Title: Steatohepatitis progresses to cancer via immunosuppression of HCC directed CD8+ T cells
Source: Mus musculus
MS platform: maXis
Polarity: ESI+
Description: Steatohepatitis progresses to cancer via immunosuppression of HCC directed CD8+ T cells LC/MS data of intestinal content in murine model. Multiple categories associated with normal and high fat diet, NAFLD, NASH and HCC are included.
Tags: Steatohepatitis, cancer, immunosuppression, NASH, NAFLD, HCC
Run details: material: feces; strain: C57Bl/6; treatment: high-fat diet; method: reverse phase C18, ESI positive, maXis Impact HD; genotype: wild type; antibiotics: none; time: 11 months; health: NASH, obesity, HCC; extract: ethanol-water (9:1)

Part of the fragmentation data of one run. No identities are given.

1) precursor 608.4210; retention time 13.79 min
peak_list:
  608.4216: 100
  606.5421: 3
  541.0178: 3
  565.5919: 3
  236.9347: 3
  282.2822: 3
  299.3097: 3
  342.1500: 2
  368.3922: 2
  165.1655: 2
  543.9310: 2
  371.2572: 2
  592.5508: 2
  195.1364: 2
  327.3442: 2
  605.4207: 2
  335.2941: 2
  165.9193: 2
  310.3051: 2
  547.5005: 2
  586.5601: 2
  528.4755: 1

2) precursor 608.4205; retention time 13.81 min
peak_list:
  608.4232: 100
  310.3097: 5
  282.2787: 4
  605.5259: 4
  565.5630: 4
  605.4354: 4
  311.3121: 4
  605.3836: 4
  566.5780: 3
  606.3323: 3
  523.2564: 3
  164.9194: 3
  195.1846: 3
  514.4345: 3
  263.1276: 3
  591.4034: 3
  266.2685: 3
  603.6514: 3
  544.5078: 2
  281.3109: 2
  335.0527: 2
  407.1910: 2

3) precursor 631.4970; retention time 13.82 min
peak_list:
  586.4390: 100
  629.5143: 59
  530.3709: 50
  587.4444: 38
  474.3175: 37
  531.3777: 30
  628.7643: 24
  267.1320: 23
  324.2129: 19
  362.1839: 17
  418.2560: 15
  628.4213: 15
  629.5679: 15
  628.5032: 13
  628.3719: 13
  628.0757: 12
  629.4547: 12
  474.2197: 11
  629.0869: 11
  241.1273: 10
  282.1742: 10
  628.8328: 10

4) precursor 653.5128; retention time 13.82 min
peak_list:
  653.5121: 100
  609.4290: 15
  346.2436: 12
  307.2628: 9
  651.5041: 8
  344.2384: 7
  345.2365: 5
  331.2751: 4
  219.1110: 4
  587.5511: 3
  81.0744: 3
  426.6520: 3
  261.9067: 3
  516.3389: 3
  279.1545: 3
  650.6074: 3
  207.0305: 3
  247.1766: 3
  308.2747: 3
  95.0849: 3
  247.2144: 3
  258.9464: 3

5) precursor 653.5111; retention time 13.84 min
peak_list:
  653.5099: 100
  651.4880: 13
  346.2445: 7
  247.1682: 6
  344.2411: 4
  220.1487: 4
  307.2609: 4
  244.1713: 3
  303.1970: 3
  650.4651: 3
  135.0268: 3
  375.3243: 3
  258.9413: 3
  615.5494: 3
  300.2873: 3
  208.1428: 2
  318.2071: 2
  179.1034: 2
  284.2828: 2
  633.5400: 2
  162.9068: 2
  282.2705: 2

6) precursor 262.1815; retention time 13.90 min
peak_list:
  262.1791: 100
  222.8649: 13
  187.0824: 11
  239.8875: 10
  204.0585: 10
  149.0688: 8
  204.1247: 6
  164.1075: 4

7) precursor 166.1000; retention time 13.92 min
peak_list:
  166.0990: 100
  125.1129: 27
  124.0859: 25
  126.1029: 13
  151.0920: 12
  126.0787: 10
  121.9712: 8
  117.9501: 7
  109.0431: 5

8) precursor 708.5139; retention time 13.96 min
peak_list:
  708.5065: 100
  439.2072: 90
  495.2683: 80
  607.3936: 67
  663.4628: 63
  551.3265: 56
  608.3972: 37
  383.1398: 29
  637.5201: 23
  552.3362: 23
  664.4435: 21
  496.2722: 18
  706.5007: 15
  638.5219: 14
  705.5794: 12
  706.0187: 12
  705.4645: 12
  440.2106: 11
  665.4549: 11
  609.3998: 10
  215.0658: 10
  137.0431: 9

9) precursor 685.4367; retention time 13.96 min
peak_list:
  685.4344: 100
  683.5547: 8
  682.5469: 8
  331.1916: 6
  682.4415: 6
  626.7001: 6
  315.2097: 6
  132.1008: 5
  119.0867: 5
  145.0896: 5
  265.2579: 5
  621.0077: 5
  683.4173: 5
  460.6533: 4
  522.4852: 4
  682.6421: 4
  463.2970: 4
  175.1302: 4
  683.0742: 4
  231.2118: 4
  583.4190: 4
  256.2639: 3

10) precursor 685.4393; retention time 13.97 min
peak_list:
  685.4357: 100
  683.5554: 23
  311.1744: 8
  683.4890: 8
  266.8435: 7
  357.2368: 7
  213.0524: 7
  682.6025: 7
  682.9205: 6
  349.1687: 6
  141.1660: 5
  263.2353: 5
  574.3669: 5
  660.5477: 5
  662.0234: 5
  671.2641: 5
  619.5082: 5
  303.2072: 4
  527.3694: 4
  265.2442: 4
  388.1838: 4
  560.4987: 4

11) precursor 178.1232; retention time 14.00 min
peak_list:
  178.1213: 100
  119.0509: 23
  96.0834: 17
  152.1229: 15
  137.1061: 13
  160.0911: 5

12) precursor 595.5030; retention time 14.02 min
peak_list:
  595.5064: 100
  142.9384: 27
  511.2786: 11
  512.2930: 8
  593.4670: 6
  547.5157: 5
  300.2993: 5
  180.8972: 4
  259.1113: 4
  513.2804: 4
  531.5018: 4
  352.2590: 4
  144.9391: 4
  181.1167: 3
  158.9672: 3
  164.9193: 3
  548.5211: 3
  309.3268: 3
  510.4691: 3
  533.9760: 3
  125.1283: 3
  451.2757: 3

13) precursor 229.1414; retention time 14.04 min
peak_list:
  229.1415: 100
  145.9552: 13
  131.9587: 10
  150.0704: 10
  129.9740: 10
  165.9679: 8
  163.0004: 6
  162.9068: 5

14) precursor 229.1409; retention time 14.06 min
peak_list:
  229.1403: 100
  119.9763: 9
  142.9902: 9
  116.9515: 7
  129.9710: 7
  170.9583: 6
  181.9733: 6
  90.9775: 5
  145.9549: 5
  184.8882: 5
  186.9834: 4
  188.9760: 4
  167.9650: 4
  190.8952: 3

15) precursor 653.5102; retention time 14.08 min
peak_list:
  653.5146: 100
  346.2457: 5
  650.4860: 3
  651.5034: 3
  189.1297: 2
  289.1741: 2
  275.1599: 2
  228.8735: 2
  247.1697: 2
  307.2619: 2
  179.1006: 2
  651.5649: 2
  220.1532: 2
  650.7916: 1
  226.9556: 1
  433.4013: 1
  132.1645: 1
  377.2600: 1
  215.1562: 1
  323.3091: 1
  194.1101: 1
  202.1436: 1

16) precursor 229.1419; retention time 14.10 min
peak_list:
  229.1418: 100
  145.9539: 24
  181.9752: 14
  186.9812: 12
  90.9760: 9
  151.0970: 9
  205.9993: 7
  211.1279: 7
  144.9882: 5

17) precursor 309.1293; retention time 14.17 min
peak_list:
  309.1288: 100
  307.2615: 16
  135.0873: 9
  137.1283: 8
  307.1480: 8
  143.0593: 7
  159.1122: 6
  249.1015: 5
  268.1509: 4
  151.1497: 4
  307.3122: 3

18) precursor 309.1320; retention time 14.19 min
peak_list:
  309.1314: 100
  82.9425: 13
  177.1298: 10
  148.9825: 10
  80.9501: 9
  268.0823: 8
  233.2309: 7
  142.0969: 7
  306.0108: 7
  81.0686: 6
  263.1204: 5
  249.0266: 5
  307.1921: 5
  161.1325: 5

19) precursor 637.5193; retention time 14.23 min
peak_list:
  637.5201: 100
  635.5023: 27
  635.4365: 7
  634.4291: 5
  634.5501: 4
  330.2576: 4
  331.2574: 4
  573.5499: 4
  634.4797: 3
  607.8452: 3
  618.5226: 3
  102.1221: 3
  328.1852: 2
  455.3174: 2
  211.1543: 2
  453.3675: 2
  220.1469: 2
  298.9181: 2
  621.5607: 2
  283.2725: 2
  329.2393: 2
  594.6105: 2

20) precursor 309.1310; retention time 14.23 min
peak_list:
  309.1318: 100
  187.0576: 11
  165.0895: 9
  240.9704: 9
  240.0377: 9
  276.0868: 9
  163.0020: 8
  292.0539: 8
  184.1729: 6
  307.1429: 5
  307.2045: 4

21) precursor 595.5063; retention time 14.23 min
peak_list:
  595.5095: 100
  264.2708: 50
  576.5684: 17
  282.2726: 10
  142.9410: 9
  511.2933: 8
  593.4832: 7
  312.3202: 6
  592.5749: 4
  478.2794: 4
  529.4946: 4
  577.5836: 4
  576.4828: 4
  307.2610: 4
  252.2697: 4
  237.1062: 4
  578.5646: 4
  157.0753: 3
  233.8444: 3
  370.3580: 3
  265.2738: 3
  313.7429: 3

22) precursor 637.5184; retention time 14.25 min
peak_list:
  637.5184: 100
  635.5037: 17
  634.4794: 9
  635.4210: 6
  180.1148: 4
  216.9298: 4
  205.0213: 3
  267.1571: 3
  635.0635: 3
  171.0613: 3
  330.2554: 3
  378.3911: 3
  326.3328: 3
  362.2572: 3
  617.2852: 3
  538.6670: 3
  573.5320: 3
  620.5837: 3
  310.3026: 2
  298.2480: 2
  634.5842: 2
  245.2179: 2

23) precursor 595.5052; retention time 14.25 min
peak_list:
  595.5084: 100
  264.2677: 34
  576.5746: 22
  577.5840: 11
  238.8472: 5
  265.2725: 5
  431.1883: 5
  513.2926: 5
  425.2543: 4
  534.3653: 4
  560.5546: 4
  578.5765: 4
  328.3278: 3
  507.2500: 3
  312.3268: 3
  334.1930: 3
  282.2822: 3
  356.2236: 3
  417.1338: 3
  236.2393: 3
  149.1293: 3
  279.2405: 3

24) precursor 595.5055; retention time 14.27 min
peak_list:
  595.5098: 100
  264.2698: 14
  593.4908: 14
  576.5684: 8
  282.2816: 6
  265.2718: 5
  577.5771: 4
  142.9434: 4
  252.2678: 3
  511.2830: 3
  575.5391: 3
  311.2962: 3
  292.3000: 2
  514.3033: 2
  231.2344: 2
  94.0743: 2
  275.1150: 2
  546.5524: 2
  593.9282: 2
  161.1325: 2
  558.5212: 2
  327.3412: 2

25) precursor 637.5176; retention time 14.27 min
peak_list:
  637.5184: 100
  330.2499: 24
  635.5212: 9
  635.4417: 8
  533.4632: 5
  283.2182: 5
  408.1415: 5
  311.2997: 4
  404.3446: 4
  186.0070: 4
  634.4915: 4
  634.5370: 3
  124.0472: 3
  464.4319: 3
  282.2827: 3
  575.5309: 3
  621.7897: 3
  617.5555: 3
  220.1476: 3
  526.4645: 3
  328.6773: 3
  620.3445: 3

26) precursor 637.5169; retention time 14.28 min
peak_list:
  637.5159: 100
  635.4953: 16
  634.4984: 4
  635.4406: 3
  634.4815: 3
  222.8806: 3
  200.1206: 3
  211.0994: 3
  344.0349: 2
  330.2508: 2
  331.2512: 2
  635.2504: 2
  311.2592: 2
  173.0550: 2
  203.1244: 2
  635.1050: 2
  452.3545: 2
  634.3965: 2
  635.3470: 2
  573.5053: 2
  618.5416: 2
  346.1713: 2

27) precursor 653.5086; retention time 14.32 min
peak_list:
  653.5114: 100
  616.5454: 6
  137.1042: 6
  330.2497: 6
  637.5902: 6
  175.1414: 6
  149.0868: 5
  650.4525: 5
  651.6182: 5
  259.2045: 4
  346.2592: 4
  117.9601: 4
  259.1714: 4
  275.0496: 4
  314.2990: 4
  213.1667: 4
  275.1606: 4
  194.1604: 4
  271.2409: 4
  345.2173: 4
  191.1443: 3
  242.1340: 3

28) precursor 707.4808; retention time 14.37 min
peak_list:
  639.5020: 100
  640.4968: 43
  641.5045: 11
  184.0716: 6
  643.5150: 6
  637.5074: 6
  90.9775: 5
  705.4619: 5
  705.5486: 5
  113.9363: 4
  644.5421: 4
  608.3729: 3
  639.4139: 3
  663.4400: 3
  187.1652: 3
  638.5123: 3
  704.5049: 3
  685.4747: 3
  704.4062: 3
  487.4561: 3
  624.4445: 3
  526.4493: 2

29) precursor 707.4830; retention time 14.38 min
peak_list:
  639.4974: 100
  640.5013: 30
  643.5291: 16
  705.4829: 7
  184.0736: 4
  704.9734: 4
  359.2486: 4
  495.2760: 4
  641.5046: 3
  639.4244: 3
  642.4866: 3
  638.5181: 3
  663.4559: 3
  704.6208: 3
  638.8350: 3
  642.1489: 3
  644.5121: 3
  157.0880: 3
  313.2654: 3
  704.5488: 3
  343.3066: 2
  101.0742: 2

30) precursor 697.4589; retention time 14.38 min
peak_list:
  80.9509: 100
  697.4520: 75
  695.4872: 55
  639.5040: 49
  640.5037: 40
  82.9468: 24
  694.9714: 21
  611.8950: 19
  184.0705: 15
  536.3556: 15
  251.1623: 15
  695.6566: 14
  643.5287: 14
  87.0473: 13
  467.7984: 11
  522.4642: 11
  694.5993: 11
  252.2658: 10
  518.3442: 10
  566.4608: 10
  635.4769: 10
  694.4607: 10

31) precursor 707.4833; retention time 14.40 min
peak_list:
  639.4973: 100
  640.5060: 34
  643.5169: 34
  637.5226: 17
  705.4859: 17
  707.4755: 15
  705.5432: 15
  704.5986: 12
  644.5272: 12
  525.3532: 11
  705.5952: 11
  608.4019: 10
  184.0735: 10
  641.4717: 10
  607.3934: 9
  496.2679: 9
  641.5120: 8
  642.5820: 8
  383.1419: 8
  639.3320: 8
  135.0008: 7
  704.4846: 7

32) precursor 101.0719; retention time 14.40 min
peak_list:
  101.0733: 100
  98.0071: 8

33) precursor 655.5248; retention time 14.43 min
peak_list:
  655.5236: 100
  653.5078: 68
  653.3986: 13
  175.1148: 13
  595.5059: 13
  651.9268: 10
  596.5149: 8
  653.1051: 8
  247.8272: 8
  634.9808: 8
  344.2317: 8
  307.2717: 7
  231.2196: 7
  652.7572: 7
  616.5327: 6
  653.5867: 6
  390.8565: 6
  553.8656: 6
  591.5164: 6
  592.5314: 6
  293.2165: 6
  583.3944: 6

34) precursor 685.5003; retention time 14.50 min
peak_list:
  617.5142: 100
  618.5223: 23
  683.5607: 21
  682.5635: 7
  90.9788: 6
  682.4664: 5
  573.5221: 5
  619.5142: 5
  681.5460: 5
  466.3344: 4
  671.1893: 4
  664.1214: 4
  617.6076: 4
  670.8991: 4
  677.9577: 4
  345.7430: 4
  247.8344: 4
  157.1291: 3
  353.2497: 3
  295.2679: 3
  578.5038: 3
  332.2689: 3

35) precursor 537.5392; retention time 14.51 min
peak_list:
  282.2809: 100
  537.5333: 63
  281.3018: 28
  299.3081: 26
  283.2840: 22
  489.8034: 9
  299.2625: 7
  281.2754: 7
  490.7950: 6
  253.1460: 6
  534.5977: 5
  214.1096: 5
  257.2664: 5
  284.2873: 5
  311.2963: 4
  535.3244: 4
  469.0900: 4
  535.6266: 4
  264.8246: 4
  379.1424: 4
  534.2419: 4
  300.3088: 3

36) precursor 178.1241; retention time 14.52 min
peak_list:
  178.1240: 100
  119.0499: 29
  135.9289: 9
  117.9830: 9
  133.0583: 7
  135.0957: 5

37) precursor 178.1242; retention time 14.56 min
peak_list:
  178.1241: 100
  120.0928: 8
  91.0511: 4
  135.0966: 4
  151.0909: 4
  161.0642: 3
  143.9695: 3
  95.0604: 2
  137.0933: 2

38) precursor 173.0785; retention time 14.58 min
peak_list:
  173.0767: 100
  148.9793: 11
  141.0196: 10
  114.0696: 9
  112.0905: 9

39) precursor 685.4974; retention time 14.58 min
peak_list:
  617.5127: 100
  618.5131: 39
  683.5554: 30
  685.4943: 14
  619.5137: 13
  682.5527: 10
  305.8580: 7
  681.5618: 6
  447.2813: 6
  620.5603: 5
  408.9622: 5
  682.6548: 5
  90.9789: 4
  350.2113: 4
  617.4285: 4
  679.4744: 4
  682.6168: 4
  683.4500: 4
  561.4215: 4
  586.4396: 4
  682.4509: 4
  680.4717: 4

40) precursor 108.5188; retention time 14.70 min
peak_list:
  98.0174: 100
  97.0102: 59

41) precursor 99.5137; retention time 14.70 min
peak_list:
  97.0117: 100
  88.0046: 58
  98.0098: 22
  87.0092: 8
  94.0015: 7
  89.0335: 6
  89.0031: 6

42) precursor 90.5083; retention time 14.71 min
peak_list:
  88.0053: 100
  87.0068: 22
  78.0014: 8
  79.0003: 6
  83.9990: 5
  86.9760: 5
  78.0638: 4
  87.9842: 3
  89.0073: 3
  78.0310: 3

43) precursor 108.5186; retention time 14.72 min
peak_list:
  87.0052: 100
  98.0161: 69
  97.0105: 27
  78.0012: 20
  96.0076: 15
  98.9511: 13
  99.0139: 8
  86.0085: 8
  79.0015: 7
  95.0129: 6
  100.0225: 6
  106.0009: 6
  104.0397: 6
  89.9624: 5
  102.9488: 5

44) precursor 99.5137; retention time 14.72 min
peak_list:
  97.0110: 100
  88.0067: 41
  98.0099: 20
  96.0130: 17
  87.0054: 13
  79.0008: 8
  89.0035: 7
  92.9510: 5
  74.9392: 5
  78.9881: 3
  83.9922: 2
  91.0089: 2
  92.0091: 2
  96.9809: 2

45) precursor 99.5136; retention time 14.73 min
peak_list:
  97.0108: 100
  88.0058: 48
  87.0057: 37
  96.0107: 16
  98.0081: 16
  79.0017: 11
  78.0003: 11
  89.0029: 9
  74.9369: 3
  83.9974: 3

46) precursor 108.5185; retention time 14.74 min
peak_list:
  87.0055: 100
  96.0099: 57
  78.0009: 17
  98.0150: 12
  105.0161: 12
  95.0128: 11
  99.9492: 7
  86.0104: 6
  85.0079: 4
  83.0012: 4
  97.9560: 3
  78.9458: 2

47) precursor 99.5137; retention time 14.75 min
peak_list:
  87.0061: 100
  97.0108: 64
  96.0105: 64
  88.0063: 37
  78.0016: 15
  98.0064: 12
  78.9998: 12
  89.0035: 10
  90.9495: 6
  83.9984: 4
  87.0835: 3
  88.0301: 3

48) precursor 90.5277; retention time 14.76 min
peak_list:
  87.0056: 100
  88.0061: 24
  78.0004: 11
  79.0198: 6
  89.0064: 6
  88.0248: 6
  79.0017: 3
  83.0005: 3

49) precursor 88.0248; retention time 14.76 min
peak_list:
  86.0077: 100
  77.9998: 61
  77.0030: 25
  82.9986: 11

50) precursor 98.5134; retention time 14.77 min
peak_list:
  87.0059: 100
  96.0104: 57
  86.0069: 18
  95.0118: 18
  88.0067: 17
  97.0110: 16
  78.0015: 9
  82.9974: 6
  86.9855: 5
  90.0085: 5
  90.9885: 3
  86.9033: 3
  86.0279: 3
  87.0643: 3
  74.9370: 2
  88.0255: 2

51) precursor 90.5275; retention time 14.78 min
peak_list:
  87.0061: 100
  77.9997: 14
  88.0059: 12
  88.0256: 5
  79.0200: 4
  82.9993: 4
  89.0019: 3
  79.0009: 2

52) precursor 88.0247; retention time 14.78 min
peak_list:
  86.0070: 100
  78.0000: 80
  77.0020: 9
  86.0728: 4

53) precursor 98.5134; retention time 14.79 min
peak_list:
  87.0059: 100
  96.0107: 68
  97.0115: 21
  78.0002: 18
  88.0066: 12
  86.0068: 10
  95.0129: 5
  90.9503: 4
  90.0081: 3
  77.0039: 2
  74.9560: 2

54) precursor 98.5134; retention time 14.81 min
peak_list:
  87.0055: 100
  96.0109: 61
  78.0012: 17
  97.0115: 8
  86.0085: 8
  90.9492: 6
  82.9977: 4
  79.0043: 2
  87.1048: 2

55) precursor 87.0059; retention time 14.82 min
peak_list:
  86.0074: 100
  85.9608: 90
  87.0063: 77
  86.1007: 69

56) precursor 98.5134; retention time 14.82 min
peak_list:
  87.0056: 100
  96.0105: 62
  78.0006: 12
  86.0090: 7
  97.0099: 5
  88.0062: 5
  95.0362: 2

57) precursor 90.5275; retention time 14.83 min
peak_list:
  87.0056: 100
  78.0006: 12
  88.0062: 6

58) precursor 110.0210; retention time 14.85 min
peak_list:
  87.0058: 100
  99.0142: 51
  96.0108: 44
  78.0003: 18
  86.0085: 9
  99.9483: 9
  98.0151: 8
  82.9990: 4
  95.0120: 4
  110.0206: 4
  97.0101: 4
  90.9466: 3
  105.0153: 2
  108.0181: 2

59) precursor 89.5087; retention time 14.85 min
peak_list:
  87.0059: 100
  78.0011: 13
  86.0085: 12
  88.0074: 3

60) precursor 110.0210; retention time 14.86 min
peak_list:
  87.0059: 100
  96.0106: 51
  99.0147: 46
  78.0002: 16
  98.0153: 11
  86.0081: 8
  82.9991: 5
  105.0149: 4
  95.0125: 4
  99.9481: 3
  97.0112: 3
  108.0183: 3
  110.0223: 2
  90.9472: 2

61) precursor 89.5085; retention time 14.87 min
peak_list:
  87.0059: 100
  78.0014: 12
  86.0087: 6

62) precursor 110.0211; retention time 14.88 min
peak_list:
  87.0057: 100
  96.0108: 44
  99.0145: 30
  78.0007: 24
  86.0087: 8
  99.9496: 5
  88.0059: 4
  105.0150: 3
  82.9978: 3
  98.0147: 3
  90.9479: 3
  97.0101: 3
  110.0230: 2
  95.0122: 2
  108.0190: 2
  90.0096: 2

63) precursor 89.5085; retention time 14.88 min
peak_list:
  87.0059: 100
  78.0004: 13
  86.0075: 9
  88.0070: 2
